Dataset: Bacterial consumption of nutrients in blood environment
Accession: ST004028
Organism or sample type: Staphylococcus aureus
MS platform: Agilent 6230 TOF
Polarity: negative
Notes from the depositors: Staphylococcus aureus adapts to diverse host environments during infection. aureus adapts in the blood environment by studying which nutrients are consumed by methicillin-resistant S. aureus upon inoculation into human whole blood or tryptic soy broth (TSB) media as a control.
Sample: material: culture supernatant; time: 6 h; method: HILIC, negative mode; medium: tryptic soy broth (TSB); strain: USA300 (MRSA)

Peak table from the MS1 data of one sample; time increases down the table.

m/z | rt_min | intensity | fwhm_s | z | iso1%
391.107 | 5.01 | 1.2e4 | 8 | - | -
379.173 | 5.03 | 5.0e4 | 9 | - | -
386.142 | 5.03 | 3.0e4 | 4 | - | -
621.197 | 5.03 | 2.8e4 | 9 | - | -
313.094 | 5.03 | 2.8e4 | 8 | - | -
395.179 | 5.03 | 2.3e4 | 7 | - | -
251.029 | 5.03 | 2.1e4 | 6 | - | -
348.072 | 5.03 | 1.7e4 | 12 | - | -
291.118 | 5.03 | 1.7e4 | 5 | - | -
499.222 | 5.03 | 1.4e4 | 8 | - | -
439.287 | 5.03 | 1.4e4 | 6 | - | -
455.104 | 5.03 | 1.2e4 | 5 | - | -
333.075 | 5.03 | 1.1e4 | 4 | - | -
765.344 | 5.03 | 8.9e3 | 5 | - | -
440.199 | 5.04 | 4.5e4 | 9 | - | -
346.075 | 5.04 | 4.3e4 | 5 | - | -
251.107 | 5.04 | 4.2e4 | 17 | - | -
474.285 | 5.04 | 4.2e4 | 18 | - | -
355.138 | 5.04 | 4.1e4 | 16 | - | -
219.079 | 5.04 | 3.7e4 | 9 | - | -
299.048 | 5.04 | 3.6e4 | 5 | - | -
572.301 | 5.04 | 3.4e4 | 6 | - | -
310.100 | 5.04 | 3.3e4 | 12 | - | -
427.191 | 5.04 | 3.3e4 | 9 | - | -
270.142 | 5.04 | 3.0e4 | 5 | - | -
441.196 | 5.04 | 2.7e4 | 5 | - | -
487.242 | 5.04 | 2.6e4 | 15 | - | -
507.244 | 5.04 | 2.3e4 | 5 | - | -
250.102 | 5.04 | 2.1e4 | 10 | - | -
541.141 | 5.04 | 2.1e4 | 13 | - | -
410.110 | 5.04 | 2.1e4 | 6 | - | -
137.034 | 5.04 | 1.7e4 | 4 | - | -
184.019 | 5.04 | 1.6e4 | 5 | - | -
173.011 | 5.04 | 1.5e4 | 4 | - | -
271.087 | 5.04 | 1.4e4 | 6 | - | -
628.293 | 5.04 | 1.3e4 | 4 | - | -
222.044 | 5.04 | 1.2e4 | 4 | - | -
466.227 | 5.04 | 1.1e4 | 7 | - | -
491.237 | 5.06 | 5.0e4 | 5 | - | -
538.266 | 5.06 | 4.5e4 | 13 | - | -
389.185 | 5.06 | 4.5e4 | 7 | - | -
294.123 | 5.06 | 3.6e4 | 9 | - | -
467.219 | 5.06 | 3.0e4 | 8 | - | -
202.071 | 5.06 | 2.3e4 | 7 | - | -
511.239 | 5.06 | 2.2e4 | 20 | - | -
194.048 | 5.06 | 1.9e4 | 8 | - | -
174.076 | 5.06 | 1.7e4 | 10 | - | -
540.263 | 5.06 | 1.5e4 | 5 | - | -
320.148 | 5.06 | 1.2e4 | 9 | - | -
612.288 | 5.06 | 1.2e4 | 9 | - | -
468.214 | 5.06 | 1.2e4 | 10 | - | -
176.055 | 5.06 | 1.1e4 | 8 | - | -
503.230 | 5.06 | 7.6e3 | 5 | - | -
331.112 | 5.08 | 4.6e4 | 8 | - | -
331.184 | 5.08 | 4.3e4 | 6 | - | -
617.380 | 5.08 | 4.2e4 | 20 | - | -
497.221 | 5.08 | 4.1e4 | 13 | - | -
361.155 | 5.08 | 3.8e4 | 6 | - | -
495.209 | 5.08 | 3.7e4 | 16 | - | -
260.038 | 5.08 | 3.4e4 | 6 | - | -
439.201 | 5.08 | 3.2e4 | 7 | - | -
280.107 | 5.08 | 2.9e4 | 10 | - | -
506.258 | 5.08 | 2.9e4 | 7 | - | -
423.198 | 5.08 | 2.7e4 | 13 | - | -
790.296 | 5.08 | 2.7e4 | 7 | 1 | 44
623.337 | 5.08 | 2.3e4 | 7 | - | -
88.040 | 5.08 | 2.0e4 | 11 | - | -
631.362 | 5.08 | 1.7e4 | 8 | - | -
705.227 | 5.08 | 1.7e4 | 6 | - | -
594.277 | 5.08 | 1.6e4 | 6 | - | -
496.307 | 5.08 | 1.5e4 | 21 | - | -
689.376 | 5.08 | 1.3e4 | 14 | - | -
692.377 | 5.08 | 1.1e4 | 14 | - | -
752.392 | 5.08 | 9.7e3 | 4 | - | -
102.055 | 5.08 | 8.6e3 | 7 | - | -
392.114 | 5.09 | 5.0e4 | 6 | - | -
643.334 | 5.09 | 5.0e4 | 6 | - | -
530.280 | 5.09 | 3.0e4 | 4 | - | -
516.274 | 5.09 | 2.9e4 | 6 | - | -
417.213 | 5.09 | 2.8e4 | 6 | - | -
564.291 | 5.09 | 2.3e4 | 17 | - | -
510.262 | 5.09 | 2.2e4 | 5 | - | -
677.357 | 5.09 | 2.2e4 | 7 | - | -
705.352 | 5.09 | 2.0e4 | 6 | 1 | 50
719.372 | 5.09 | 1.9e4 | 5 | 1 | 52
651.341 | 5.09 | 1.7e4 | 15 | - | -
375.217 | 5.09 | 1.7e4 | 9 | - | -
249.092 | 5.09 | 1.6e4 | 7 | - | -
645.342 | 5.09 | 1.6e4 | 8 | - | -
592.299 | 5.09 | 1.6e4 | 5 | - | -
683.371 | 5.09 | 1.5e4 | 5 | - | -
691.356 | 5.09 | 1.5e4 | 9 | - | -
536.273 | 5.09 | 1.5e4 | 14 | - | -
500.284 | 5.09 | 1.4e4 | 7 | - | -
746.408 | 5.09 | 1.4e4 | 6 | - | -
403.193 | 5.09 | 1.3e4 | 8 | - | -
609.315 | 5.09 | 1.2e4 | 7 | - | -
637.326 | 5.09 | 1.2e4 | 4 | - | -
411.173 | 5.09 | 1.1e4 | 6 | - | -
385.234 | 5.09 | 1.0e4 | 13 | - | -
